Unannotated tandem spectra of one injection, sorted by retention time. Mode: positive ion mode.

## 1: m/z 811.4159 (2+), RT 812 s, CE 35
666.450 = 12 | 679.817 = 10 | 680.468 = 49 |
722.792 = 11 | 736.819 = 100 | 737.527 = 20 |
788.341 = 14 | 788.998 = 6 | 793.232 = 5 |
995.544 = 4 | 1065.452 = 4 | 1066.535 = 6 |
1164.484 = 8 | 1165.554 = 17 | 1222.556 = 6

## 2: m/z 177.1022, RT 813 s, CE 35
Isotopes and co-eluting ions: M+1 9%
160.066 = 100

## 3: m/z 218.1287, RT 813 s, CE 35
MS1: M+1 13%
133.998 = 4 | 136.093 = 5 | 144.120 = 5 |
166.104 = 13 | 171.212 = 11 | 172.193 = 100 |
174.168 = 6 | 176.182 = 4 | 177.031 = 24 |
179.007 = 34 | 186.103 = 17 | 188.029 = 54 |
190.165 = 32 | 195.103 = 11 | 196.857 = 25 |
200.113 = 98 | 201.084 = 9 | 203.077 = 6

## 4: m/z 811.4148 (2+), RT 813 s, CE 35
666.484 = 14 | 680.225 = 45 | 680.872 = 15 |
722.831 = 13 | 728.176 = 8 | 736.792 = 100 |
737.450 = 31 | 788.533 = 24 | 793.771 = 11 |
1066.420 = 9 | 1164.633 = 8 | 1165.587 = 17 |
1166.597 = 5 | 1222.525 = 9

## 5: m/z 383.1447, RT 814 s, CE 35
160.084 = 80 | 177.078 = 100 | 221.103 = 5 |
313.909 = 5 | 314.927 = 17

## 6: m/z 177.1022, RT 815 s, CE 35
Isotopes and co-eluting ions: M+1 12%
160.082 = 100

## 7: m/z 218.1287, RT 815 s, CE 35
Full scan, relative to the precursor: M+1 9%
111.072 = 5 | 156.086 = 11 | 162.029 = 7 |
172.141 = 49 | 173.163 = 7 | 174.168 = 17 |
177.029 = 28 | 179.144 = 71 | 183.150 = 10 |
186.038 = 33 | 188.064 = 92 | 190.113 = 13 |
193.097 = 13 | 195.107 = 33 | 200.086 = 100 |
201.081 = 7 | 201.954 = 19 | 209.190 = 35

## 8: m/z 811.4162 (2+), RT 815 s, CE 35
666.207 = 16 | 667.017 = 4 | 680.244 = 48 |
680.998 = 14 | 722.793 = 13 | 728.126 = 8 |
736.737 = 100 | 737.469 = 34 | 788.316 = 15 |
789.059 = 8 | 793.648 = 11 | 1066.384 = 7 |
1164.617 = 11 | 1165.539 = 16 | 1166.574 = 6 |
1222.532 = 8

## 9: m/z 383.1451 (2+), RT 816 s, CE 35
160.167 = 79 | 177.110 = 100 | 221.213 = 5 |
253.107 = 7 | 254.091 = 4 | 314.018 = 7 |
314.975 = 24

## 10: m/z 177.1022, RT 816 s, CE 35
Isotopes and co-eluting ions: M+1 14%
160.082 = 100

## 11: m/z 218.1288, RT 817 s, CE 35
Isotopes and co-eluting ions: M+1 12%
157.031 = 7 | 158.208 = 8 | 171.187 = 7 |
172.149 = 25 | 177.059 = 10 | 179.069 = 7 |
186.236 = 44 | 187.938 = 100 | 190.155 = 15 |
196.984 = 6 | 200.135 = 31

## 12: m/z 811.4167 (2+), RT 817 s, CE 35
666.133 = 8 | 667.019 = 4 | 680.243 = 39 |
681.054 = 12 | 722.940 = 18 | 728.220 = 5 |
736.898 = 100 | 737.907 = 6 | 788.348 = 12 |
788.965 = 6 | 793.791 = 11 | 1066.469 = 6 |
1164.429 = 8 | 1165.488 = 17 | 1222.515 = 5

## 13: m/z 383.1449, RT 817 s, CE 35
160.073 = 82 | 177.109 = 100 | 221.191 = 6 |
253.066 = 5 | 254.230 = 7 | 313.895 = 16 |
314.983 = 46 | 365.160 = 7

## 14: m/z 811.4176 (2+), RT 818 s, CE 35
666.571 = 11 | 680.366 = 56 | 723.035 = 16 |
728.546 = 4 | 736.487 = 21 | 737.095 = 100 |
788.225 = 13 | 788.896 = 6 | 793.633 = 9 |
802.040 = 5 | 1066.455 = 7 | 1164.632 = 12 |
1165.540 = 17 | 1166.497 = 5 | 1222.595 = 10

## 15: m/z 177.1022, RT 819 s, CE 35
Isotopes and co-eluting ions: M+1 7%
160.060 = 100

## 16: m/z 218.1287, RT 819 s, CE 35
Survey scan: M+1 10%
144.009 = 6 | 156.168 = 4 | 168.154 = 6 |
172.110 = 55 | 173.945 = 6 | 177.088 = 22 |
179.149 = 18 | 183.090 = 16 | 186.138 = 31 |
188.008 = 54 | 190.077 = 10 | 194.898 = 8 |
196.832 = 7 | 200.059 = 100 | 208.877 = 17

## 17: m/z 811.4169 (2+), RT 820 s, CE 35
666.159 = 10 | 680.284 = 42 | 681.076 = 11 |
723.024 = 13 | 736.897 = 100 | 737.898 = 6 |
788.537 = 19 | 793.708 = 7 | 1066.463 = 6 |
1164.474 = 7 | 1165.498 = 15 | 1166.525 = 4 |
1222.502 = 7

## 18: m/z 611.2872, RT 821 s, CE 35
195.102 = 12 | 196.140 = 8 | 197.182 = 5 |
236.161 = 6 | 237.149 = 6 | 365.269 = 4 |
366.229 = 8 | 367.181 = 11 | 369.195 = 8 |
370.266 = 7 | 397.254 = 36 | 398.233 = 66 |
399.344 = 78 | 436.110 = 5 | 437.148 = 8 |
438.182 = 11 | 448.177 = 19 | 449.240 = 63 |
450.309 = 100 | 579.259 = 45 | 594.284 = 5

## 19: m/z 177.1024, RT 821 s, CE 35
160.070 = 100

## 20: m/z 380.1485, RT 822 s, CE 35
234.130 = 42 | 251.121 = 74 | 305.196 = 7 |
311.936 = 100

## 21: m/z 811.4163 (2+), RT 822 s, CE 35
666.159 = 10 | 680.401 = 52 | 681.349 = 5 |
723.028 = 13 | 736.458 = 22 | 737.076 = 100 |
788.359 = 17 | 789.174 = 5 | 793.684 = 10 |
995.484 = 4 | 1065.513 = 5 | 1066.482 = 7 |
1164.472 = 7 | 1165.477 = 16 | 1166.608 = 4 |
1222.456 = 7

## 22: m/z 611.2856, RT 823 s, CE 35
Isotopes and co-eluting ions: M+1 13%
195.059 = 12 | 196.102 = 10 | 236.272 = 6 |
237.262 = 5 | 365.303 = 8 | 366.360 = 9 |
367.295 = 10 | 368.330 = 5 | 369.320 = 5 |
370.283 = 9 | 397.221 = 28 | 398.242 = 68 |
399.210 = 88 | 436.183 = 8 | 437.181 = 6 |
438.178 = 15 | 448.298 = 18 | 449.242 = 64 |
450.217 = 100 | 579.211 = 51 | 593.279 = 7 |
594.333 = 5

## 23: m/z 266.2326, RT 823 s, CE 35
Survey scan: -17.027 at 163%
166.139 = 10 | 167.037 = 10 | 174.042 = 6 |
192.008 = 4 | 201.983 = 76 | 220.215 = 8 |
238.081 = 100 | 239.114 = 5 | 248.096 = 14 |
249.116 = 13 | 258.230 = 14

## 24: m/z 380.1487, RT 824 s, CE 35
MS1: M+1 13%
234.040 = 59 | 251.042 = 96 | 305.228 = 11 |
311.901 = 100

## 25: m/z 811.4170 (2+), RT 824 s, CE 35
666.180 = 15 | 666.913 = 6 | 680.244 = 56 |
680.987 = 17 | 722.788 = 13 | 723.462 = 6 |
728.113 = 5 | 736.760 = 100 | 737.494 = 27 |
788.460 = 24 | 793.686 = 11 | 802.015 = 5 |
1066.483 = 6 | 1164.514 = 9 | 1165.545 = 18 |
1166.509 = 6 | 1221.535 = 4 | 1222.486 = 8

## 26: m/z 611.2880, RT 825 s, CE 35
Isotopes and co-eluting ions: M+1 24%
195.052 = 9 | 196.132 = 8 | 197.178 = 4 |
236.202 = 6 | 237.256 = 6 | 365.277 = 5 |
366.212 = 8 | 367.214 = 9 | 368.189 = 5 |
369.189 = 8 | 370.164 = 9 | 397.261 = 30 |
398.253 = 57 | 399.260 = 77 | 436.269 = 5 |
437.260 = 7 | 438.161 = 11 | 448.269 = 17 |
449.256 = 58 | 450.231 = 100 | 579.282 = 41 |
593.200 = 5 | 594.188 = 5

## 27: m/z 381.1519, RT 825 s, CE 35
234.087 = 20 | 235.155 = 37 | 251.090 = 34 |
252.185 = 71 | 306.174 = 9 | 311.986 = 30 |
313.005 = 100

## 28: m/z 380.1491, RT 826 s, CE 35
234.068 = 32 | 251.122 = 60 | 305.255 = 6 |
311.918 = 100

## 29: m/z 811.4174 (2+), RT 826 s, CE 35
666.148 = 13 | 666.897 = 6 | 680.233 = 51 |
680.966 = 15 | 723.095 = 17 | 728.203 = 8 |
736.751 = 100 | 737.480 = 36 | 788.575 = 23 |
793.222 = 5 | 793.920 = 6 | 1065.374 = 5 |
1066.381 = 8 | 1164.528 = 10 | 1165.540 = 19 |
1166.536 = 9 | 1221.664 = 5 | 1222.575 = 8

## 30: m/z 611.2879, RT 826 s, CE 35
195.090 = 14 | 196.137 = 9 | 197.169 = 4 |
236.156 = 5 | 237.172 = 5 | 365.248 = 5 |
366.197 = 11 | 367.208 = 12 | 368.228 = 4 |
369.249 = 8 | 370.187 = 7 | 397.183 = 32 |
398.222 = 68 | 399.218 = 94 | 436.160 = 5 |
437.163 = 8 | 438.213 = 13 | 448.161 = 19 |
449.197 = 62 | 450.194 = 100 | 579.244 = 43 |
593.271 = 4 | 594.356 = 5

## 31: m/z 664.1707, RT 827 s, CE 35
325.274 = 6 | 437.187 = 70 | 535.065 = 100 |
548.188 = 6 | 566.277 = 58 | 589.203 = 14 |
646.046 = 12

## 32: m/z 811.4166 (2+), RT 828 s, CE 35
666.505 = 12 | 679.977 = 18 | 680.600 = 31 |
722.969 = 14 | 736.954 = 100 | 737.872 = 4 |
788.519 = 23 | 793.936 = 9 | 1066.451 = 5 |
1164.492 = 7 | 1165.536 = 14 | 1166.566 = 5 |
1222.495 = 5

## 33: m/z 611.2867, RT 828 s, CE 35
195.117 = 10 | 196.195 = 10 | 197.127 = 6 |
236.257 = 4 | 237.266 = 7 | 365.227 = 7 |
366.195 = 10 | 367.225 = 11 | 368.141 = 5 |
369.269 = 9 | 370.322 = 7 | 397.247 = 30 |
398.318 = 62 | 399.289 = 73 | 436.104 = 5 |
437.238 = 7 | 438.225 = 13 | 448.232 = 17 |
449.237 = 49 | 450.217 = 100 | 579.250 = 37 |
593.210 = 5 | 594.280 = 4

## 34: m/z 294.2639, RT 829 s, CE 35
249.122 = 100

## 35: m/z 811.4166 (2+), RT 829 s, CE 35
666.461 = 13 | 679.819 = 10 | 680.473 = 52 |
681.427 = 5 | 722.884 = 10 | 728.096 = 7 |
736.810 = 100 | 737.534 = 26 | 788.391 = 18 |
789.014 = 6 | 793.664 = 7 | 1065.430 = 6 |
1066.468 = 7 | 1164.441 = 9 | 1165.466 = 17 |
1166.518 = 7 | 1222.485 = 7

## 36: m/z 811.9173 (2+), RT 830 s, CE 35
666.563 = 18 | 680.168 = 24 | 680.811 = 41 |
681.500 = 15 | 723.219 = 13 | 728.659 = 8 |
736.634 = 35 | 737.438 = 100 | 738.463 = 4 |
788.935 = 27 | 793.747 = 5 | 794.512 = 11 |
802.497 = 5 | 1066.515 = 7 | 1067.559 = 4 |
1164.488 = 5 | 1165.524 = 13 | 1166.509 = 16 |
1222.519 = 7 | 1223.556 = 8

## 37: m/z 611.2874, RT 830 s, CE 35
195.131 = 15 | 196.079 = 8 | 197.100 = 4 |
236.191 = 7 | 237.240 = 5 | 365.191 = 5 |
366.269 = 11 | 367.262 = 11 | 368.192 = 5 |
369.243 = 6 | 370.159 = 8 | 397.261 = 35 |
398.248 = 71 | 399.261 = 91 | 436.208 = 6 |
437.190 = 10 | 438.255 = 17 | 448.245 = 15 |
449.216 = 66 | 450.255 = 100 | 579.229 = 46 |
594.269 = 6

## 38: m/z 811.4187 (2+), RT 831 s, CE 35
666.221 = 11 | 680.268 = 52 | 680.970 = 18 |
723.062 = 13 | 727.757 = 5 | 736.427 = 24 |
737.065 = 100 | 788.490 = 24 | 793.391 = 6 |
794.123 = 5 | 1065.440 = 5 | 1066.547 = 8 |
1164.586 = 9 | 1165.547 = 20 | 1166.505 = 7 |
1222.487 = 8

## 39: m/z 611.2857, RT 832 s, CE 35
194.995 = 13 | 196.084 = 10 | 197.170 = 5 |
236.256 = 6 | 237.159 = 5 | 365.222 = 5 |
366.286 = 11 | 367.289 = 10 | 368.111 = 4 |
369.164 = 7 | 370.173 = 8 | 397.294 = 41 |
398.310 = 64 | 399.258 = 90 | 436.078 = 5 |
437.234 = 8 | 438.276 = 13 | 448.265 = 17 |
449.260 = 65 | 450.232 = 100 | 579.192 = 52 |
593.235 = 5 | 594.208 = 5

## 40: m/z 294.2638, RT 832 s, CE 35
249.058 = 100

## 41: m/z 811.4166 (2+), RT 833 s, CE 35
666.196 = 11 | 680.244 = 43 | 680.975 = 13 |
722.743 = 10 | 736.957 = 100 | 788.504 = 20 |
793.589 = 7 | 802.188 = 5 | 995.482 = 4 |
1066.481 = 6 | 1164.601 = 9 | 1165.590 = 16 |
1222.569 = 6

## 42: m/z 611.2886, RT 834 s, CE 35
195.156 = 14 | 196.164 = 9 | 236.261 = 6 |
365.334 = 4 | 366.352 = 8 | 367.264 = 9 |
368.276 = 4 | 369.210 = 7 | 370.133 = 7 |
397.240 = 29 | 398.329 = 66 | 399.343 = 85 |
436.309 = 8 | 437.216 = 5 | 438.294 = 11 |
448.267 = 18 | 449.248 = 61 | 450.281 = 100 |
578.522 = 4 | 579.339 = 43 | 593.262 = 6 |
594.288 = 5

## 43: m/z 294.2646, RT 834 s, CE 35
249.121 = 100 | 285.105 = 5

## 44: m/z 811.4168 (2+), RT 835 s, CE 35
666.157 = 10 | 680.236 = 42 | 680.991 = 13 |
722.733 = 9 | 728.046 = 5 | 736.922 = 100 |
788.517 = 19 | 793.932 = 7 | 1066.543 = 6 |
1164.535 = 6 | 1165.540 = 14 | 1166.560 = 5 |
1222.445 = 8

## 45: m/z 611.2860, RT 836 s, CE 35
195.158 = 13 | 196.045 = 9 | 236.213 = 6 |
237.272 = 5 | 365.187 = 5 | 366.178 = 10 |
367.211 = 11 | 368.197 = 4 | 369.257 = 8 |
370.212 = 7 | 397.239 = 38 | 398.308 = 63 |
399.263 = 83 | 436.188 = 5 | 437.151 = 12 |
438.128 = 12 | 448.245 = 20 | 449.235 = 63 |
450.316 = 100 | 578.676 = 6 | 579.364 = 45 |
593.373 = 8 | 594.360 = 7

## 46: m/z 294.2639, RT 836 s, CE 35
249.083 = 100

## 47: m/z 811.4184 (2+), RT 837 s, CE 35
666.226 = 8 | 680.202 = 33 | 680.944 = 12 |
722.986 = 12 | 728.032 = 5 | 736.899 = 100 |
737.976 = 6 | 788.459 = 16 | 793.711 = 5 |
1066.478 = 5 | 1164.514 = 7 | 1165.502 = 16 |
1166.489 = 4 | 1222.532 = 5

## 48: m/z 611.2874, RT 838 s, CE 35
195.018 = 14 | 196.186 = 8 | 197.077 = 6 |
236.086 = 5 | 237.150 = 5 | 365.232 = 5 |
366.233 = 9 | 367.244 = 15 | 368.259 = 5 |
369.182 = 8 | 370.173 = 6 | 397.233 = 36 |
398.231 = 60 | 399.218 = 88 | 436.023 = 6 |
437.205 = 10 | 438.236 = 12 | 448.140 = 18 |
449.164 = 63 | 450.179 = 100 | 562.253 = 5 |
579.246 = 40 | 593.198 = 6 | 594.356 = 5

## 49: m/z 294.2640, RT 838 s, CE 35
249.179 = 100

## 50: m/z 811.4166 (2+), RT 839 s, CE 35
665.915 = 4 | 666.633 = 8 | 680.409 = 43 |
722.918 = 10 | 728.177 = 6 | 736.961 = 100 |
788.594 = 18 | 793.533 = 6 | 1065.430 = 5 |
1066.428 = 6 | 1164.550 = 7 | 1165.470 = 14 |
1166.504 = 4 | 1222.578 = 7

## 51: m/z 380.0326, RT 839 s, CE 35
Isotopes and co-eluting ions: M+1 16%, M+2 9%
311.946 = 100

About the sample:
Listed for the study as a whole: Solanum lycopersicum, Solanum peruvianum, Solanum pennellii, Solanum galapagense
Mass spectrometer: LTQ-FT (Thermo Fisher Scientific)
Sample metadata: cultivar: Furikoma; organism: Solanum lycopersicum; tissue: fruit
Study: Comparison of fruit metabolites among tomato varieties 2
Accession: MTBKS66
